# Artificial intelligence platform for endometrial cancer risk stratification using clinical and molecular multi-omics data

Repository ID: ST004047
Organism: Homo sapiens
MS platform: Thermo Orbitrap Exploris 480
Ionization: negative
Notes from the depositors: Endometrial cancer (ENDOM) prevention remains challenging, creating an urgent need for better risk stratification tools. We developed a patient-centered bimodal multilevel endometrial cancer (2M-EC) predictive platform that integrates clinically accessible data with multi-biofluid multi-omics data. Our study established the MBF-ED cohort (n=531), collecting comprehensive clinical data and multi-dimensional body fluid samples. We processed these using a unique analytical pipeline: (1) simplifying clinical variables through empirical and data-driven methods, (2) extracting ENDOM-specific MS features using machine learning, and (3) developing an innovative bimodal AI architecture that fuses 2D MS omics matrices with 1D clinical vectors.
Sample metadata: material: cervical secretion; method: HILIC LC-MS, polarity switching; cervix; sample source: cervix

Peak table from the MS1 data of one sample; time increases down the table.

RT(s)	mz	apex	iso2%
36	352.216	2.4e6	-
36	845.532	2.4e6	-
36	351.163	2.3e6	-
36	156.997	2.2e6	-
36	249.019	2.1e6	-
36	226.029	2.1e6	-
36	869.532	2.0e6	-
36	253.217	2.0e6	-
36	174.023	1.9e6	-
36	348.221	1.4e6	-
36	233.013	1.2e6	-
36	223.073	1.1e6	-
36	151.040	9.9e5	-
36	670.501	8.9e5	-
36	871.547	8.8e5	-
36	654.505	7.7e5	-
36	807.622	6.8e5	-
36	111.020	6.6e5	-
36	109.041	4.4e5	-
36	206.086	3.2e6	-
36	179.035	2.8e6	-
36	415.216	2.5e6	-
36	320.190	2.2e6	-
36	144.955	1.9e6	-
36	222.992	1.5e6	-
36	353.343	1.5e6	-
36	339.066	9.9e5	-
36	146.025	9.7e5	-
36	335.226	9.3e5	-
36	131.036	7.0e5	-
36	118.927	4.7e5	-
36	477.282	3.8e5	-
36	184.063	3.7e5	-
37	823.547	2.6e6	-
37	196.910	2.1e6	-
37	226.181	1.7e6	-
37	686.495	1.6e6	-
37	391.358	9.9e5	-
37	389.343	8.6e5	-
37	373.279	8.2e5	-
37	339.327	6.9e5	-
37	325.311	6.6e5	-
37	815.487	6.4e5	-
37	656.521	4.9e5	-
37	849.563	4.2e5	-
38	257.093	3.2e6	-
38	387.327	2.9e6	-
38	514.386	2.7e6	-
38	465.370	2.5e6	-
38	171.139	2.3e6	-
38	370.260	2.0e6	-
38	326.233	1.8e6	-
38	361.311	1.6e6	-
38	842.506	1.4e6	-
38	791.487	9.9e5	-
38	196.942	8.2e5	-
38	98.025	5.8e5	-
38	99.045	5.5e5	-
38	90.835	5.3e5	-
38	343.995	5.2e5	-
38	489.213	2.2e6	-
38	324.218	2.0e6	-
38	80.917	2.0e6	-
38	357.282	1.9e6	-
38	323.296	1.9e6	-
38	141.017	1.6e6	-
38	85.501	1.3e6	-
38	106.041	1.3e6	-
38	213.186	1.2e6	-
38	201.034	9.3e5	-
38	449.375	8.5e5	-
38	306.208	7.6e5	-
38	141.924	5.6e5	-
40	227.108	3.1e6	-
40	268.997	2.7e6	-
40	767.485	2.2e6	-
40	217.072	2.7e6	-
40	117.929	2.3e6	-
40	247.072	2.2e6	-
40	308.223	2.1e6	-
40	155.002	1.5e6	-
40	429.193	1.3e6	-
40	89.013	1.2e6	-
40	357.174	1.1e6	-
41	125.929	2.8e6	-
41	260.096	2.8e6	-
41	409.368	2.2e6	-
41	114.934	1.4e6	-
41	230.049	1.2e6	-
41	309.039	1.2e6	-
41	156.981	1.1e6	-
41	254.982	3.0e6	-
41	144.045	1.5e6	-
42	208.028	3.0e6	-
42	368.244	2.3e6	-
42	138.971	1.8e6	-
42	128.035	1.3e6	-
42	148.040	1.2e6	-
42	167.979	1.1e6	-
42	134.047	1.0e6	-
43	248.096	2.8e6	-
43	474.263	2.0e6	-
43	362.237	1.6e6	-
44	798.535	3.2e6	-
44	338.197	2.7e6	-
44	224.129	2.3e6	-
44	343.228	1.9e6	-
45	218.049	3.0e6	-
45	310.239	2.4e6	-
45	326.234	1.2e6	-
45	329.234	3.0e6	-
45	200.129	2.8e6	-
45	293.212	2.7e6	-
45	183.139	2.4e6	-
45	200.093	2.3e6	-
46	549.453	3.2e6	-
46	141.092	2.9e6	-
46	335.223	2.8e6	-
46	503.411	2.7e6	-
46	199.134	2.7e6	-
46	156.103	2.4e6	-
46	215.165	2.3e6	-
46	201.113	1.8e6	-
46	170.119	1.8e6	-
46	172.098	1.7e6	-
46	211.134	1.6e6	-
46	405.143	1.6e6	-
46	95.025	1.4e6	-
46	468.334	1.3e6	-
46	476.278	1.0e6	-
46	309.207	1.0e6	-
46	99.009	1.0e6	-
47	814.561	2.9e6	-
47	716.523	2.6e6	-
47	452.279	2.4e6	-
47	498.342	2.2e6	-
47	728.559	2.1e6	-
47	697.481	2.0e6	-
47	854.628	2.0e6	-
47	892.606	1.9e6	-
47	838.560	1.5e6	-
47	883.533	2.5e6	-
47	786.529	1.6e6	-
47	909.549	1.5e6	-
47	304.236	1.3e6	-
47	812.543	1.2e6	-
47	671.465	9.6e5	-
47	270.252	8.2e5	-
48	76.970	2.5e6	-
48	73.029	1.9e6	-
48	343.995	1.9e6	-
48	858.522	6.1e5	-
49	100.004	2.3e6	-
49	172.958	1.8e6	-
49	374.245	1.0e6	-
49	277.166	7.3e5	-
49	182.825	6.3e5	-
49	119.017	1.7e6	-
49	214.036	1.3e6	-
49	154.947	8.5e5	-
49	351.219	4.3e5	-
49	231.034	3.7e5	-
49	176.984	3.3e5	-
49	168.041	3.0e5	-
50	305.215	8.2e5	-
50	255.247	6.1e5	-
50	391.225	3.9e5	-
50	332.728	2.3e5	-
50	227.195	2.3e5	-
51	96.960	2.3e6	-
51	158.061	1.2e6	-
51	255.250	1.1e6	-
51	340.203	7.8e5	-
51	361.236	7.0e5	-
51	363.252	6.9e5	-
51	196.994	5.8e5	-
51	246.075	5.7e5	-
51	301.145	4.5e5	-
51	141.986	4.3e5	-
51	73.996	4.2e5	-
51	321.243	4.0e5	-
51	436.206	3.5e5	-
51	191.057	3.0e5	-
51	110.976	3.0e5	-
51	403.262	2.9e5	-
51	140.035	2.8e5	-
51	112.955	5.9e5	-
51	281.174	5.0e5	-
51	99.020	4.6e5	-
51	155.002	3.9e5	-
51	500.468	3.6e5	-
51	475.266	3.5e5	-
51	797.531	2.8e5	-
52	270.216	2.6e5	-
53	223.110	1.2e6	-
53	188.111	6.5e5	-
53	264.018	6.4e5	-
53	211.059	5.8e5	-
53	274.068	5.0e5	-
53	194.997	4.5e5	-
53	80.921	4.5e5	-
53	497.325	4.4e5	-
53	795.518	4.4e5	-
53	483.362	4.2e5	-
53	334.189	4.2e5	-
53	379.248	3.7e5	-
53	371.246	3.4e5	-
53	164.072	3.0e5	-
53	317.212	2.8e5	-
53	517.346	2.8e5	-
53	73.030	2.3e6	-
53	412.289	8.3e5	-
53	203.013	3.9e5	-
53	759.518	3.1e5	-
54	771.517	2.6e6	-
54	484.365	1.1e6	-
54	284.223	4.3e5	-
54	375.181	3.9e5	-
54	482.349	3.8e5	-
55	210.008	3.0e6	-
55	769.502	2.6e6	-
55	745.503	1.9e6	-
55	360.196	1.7e6	-
55	117.019	1.6e6	-
55	452.282	1.6e6	-
55	138.971	1.1e6	-
55	377.246	8.4e5	-
55	164.035	7.6e5	-
55	91.055	7.5e5	-
55	455.331	6.7e5	-
55	213.012	6.3e5	-
55	489.316	6.2e5	-
55	198.992	5.9e5	-
55	392.261	5.3e5	-
55	743.487	5.0e5	-
55	541.351	4.3e5	-
55	225.111	4.2e5	-
55	346.181	4.1e5	-
55	200.002	3.5e5	-
55	293.045	3.0e5	-
55	155.046	2.6e5	-
55	356.263	3.3e6	-
55	177.034	1.4e6	-
55	163.040	1.4e6	-
55	178.055	1.3e6	-
55	228.051	8.3e5	-
55	368.263	6.9e5	-
55	441.316	6.8e5	-
55	319.170	6.6e5	-
55	719.487	6.5e5	-
55	677.224	6.1e5	-
55	381.262	4.9e5	-
55	585.377	4.6e5	-
55	190.029	4.0e5	-
55	240.034	3.9e5	-
55	539.432	3.9e5	-
55	345.247	3.9e5	-
55	438.266	3.5e5	-
55	733.503	3.5e5	-
55	161.046	3.4e5	-
55	144.030	3.3e5	-
55	482.258	3.3e5	-
55	468.256	2.8e5	-
55	493.390	2.6e5	-
55	419.317	2.5e5	-
56	309.171	2.6e6	-
56	424.250	2.3e6	-
56	314.270	2.1e6	-
56	185.118	1.3e6	-
56	296.008	1.3e6	-
56	219.066	1.0e6	-
56	364.229	9.0e5	-
56	265.157	7.5e5	-
56	241.040	5.5e5	-
56	167.002	5.0e5	-
56	218.024	4.5e5	-
56	440.225	4.3e5	-
56	142.999	4.0e5	-
56	386.255	3.8e5	-
56	215.995	3.7e5	-
56	152.019	3.3e5	-
56	410.235	3.0e5	-
56	172.098	2.9e5	-
56	480.277	2.9e5	-
56	216.045	2.9e5	-
56	764.521	2.3e5	-
57	328.232	2.3e6	-
57	314.216	2.2e6	-
57	145.014	1.9e6	-
57	266.034	1.7e6	-
57	243.045	1.3e6	-
57	221.155	1.2e6	-
57	135.030	8.5e5	-
57	183.103	7.3e5	-
57	220.147	6.7e5	-
57	431.317	5.8e5	-
57	164.002	5.5e5	-
57	218.049	5.4e5	-
57	276.091	5.1e5	-
57	279.614	4.8e5	-
57	239.127	4.4e5	-
57	172.991	4.3e5	-
57	282.066	3.4e5	-
57	576.471	3.2e5	-
57	318.095	3.1e5	-
57	503.411	3.1e5	-
57	240.124	3.0e5	-
57	560.476	3.0e5	-
57	430.282	2.8e5	-
57	71.050	2.7e5	-
57	279.197	2.5e5	-
57	557.458	1.9e6	-
57	183.030	1.7e6	-
57	236.105	1.4e6	-
57	451.283	1.4e6	-
57	173.046	1.1e6	-
57	187.134	1.1e6	-
57	189.004	9.9e5	-
57	151.007	7.4e5	-
57	221.082	7.0e5	-
57	239.165	4.5e5	-
57	182.013	4.1e5	-
57	629.403	3.9e5	-
57	202.051	3.7e5	-
57	152.002	3.7e5	-
57	288.929	3.1e5	-
57	227.129	3.0e5	-
57	489.359	2.8e5	-
57	521.421	2.8e5	-
57	467.331	2.8e5	-
57	227.165	2.7e5	-
57	529.426	2.7e5	-
58	296.187	6.5e5	-
58	449.267	5.6e5	-
58	234.077	4.8e5	-
58	413.284	4.6e5	-
58	545.421	2.9e5	-
58	491.374	2.8e5	-
58	549.452	2.6e5	-
58	463.343	2.6e5	-
58	267.197	2.5e5	-
59	342.229	1.5e6	-
59	231.064	1.1e6	-
59	183.066	4.9e5	-
59	579.440	4.3e5	-
59	577.483	3.5e5	-
59	197.043	3.4e5	-
59	304.122	2.8e5	-
59	421.332	2.7e5	-
59	326.019	2.7e5	-
59	673.430	2.6e5	-
59	427.300	3.0e6	29
59	99.009	1.7e6	-
59	605.406	1.2e6	-
59	165.092	1.1e6	-
59	393.313	7.2e5	-
59	190.087	7.0e5	-
59	457.151	6.3e5	-
59	176.014	6.1e5	-
59	199.022	4.0e5	-
59	446.336	3.2e5	-
59	555.442	3.0e5	-
59	211.134	3.0e5	-
59	208.065	2.8e5	-
59	305.064	2.6e5	-
59	137.036	2.5e5	-
59	493.196	2.5e5	-
60	119.050	3.2e6	-
60	470.349	6.6e5	-
60	293.034	4.8e5	-
60	134.061	4.3e5	-
60	216.124	3.8e5	-
60	130.015	3.7e5	-
60	212.024	3.6e5	-
60	215.165	2.7e5	-
60	615.461	2.6e5	-
60	884.538	2.6e5	-
60	256.961	2.6e5	-
60	868.607	2.5e5	-
60	770.570	2.5e5	-
60	173.118	2.2e5	-
61	591.390	6.0e5	-
61	204.034	3.4e5	-
61	349.322	2.7e5	-
61	256.192	4.2e5	-
61	119.980	3.1e5	-
61	172.088	2.9e5	-
62	247.059	1.8e6	-
62	315.254	1.2e6	-
62	346.260	1.0e6	-
62	168.999	5.0e5	-
62	254.907	3.9e5	-
62	182.997	3.5e5	-
62	201.979	3.4e5	-
62	244.083	3.1e5	-
62	263.033	3.0e5	-
62	180.030	2.8e5	-
62	143.035	2.4e5	-
62	167.046	2.3e5	-
63	297.135	1.6e6	-
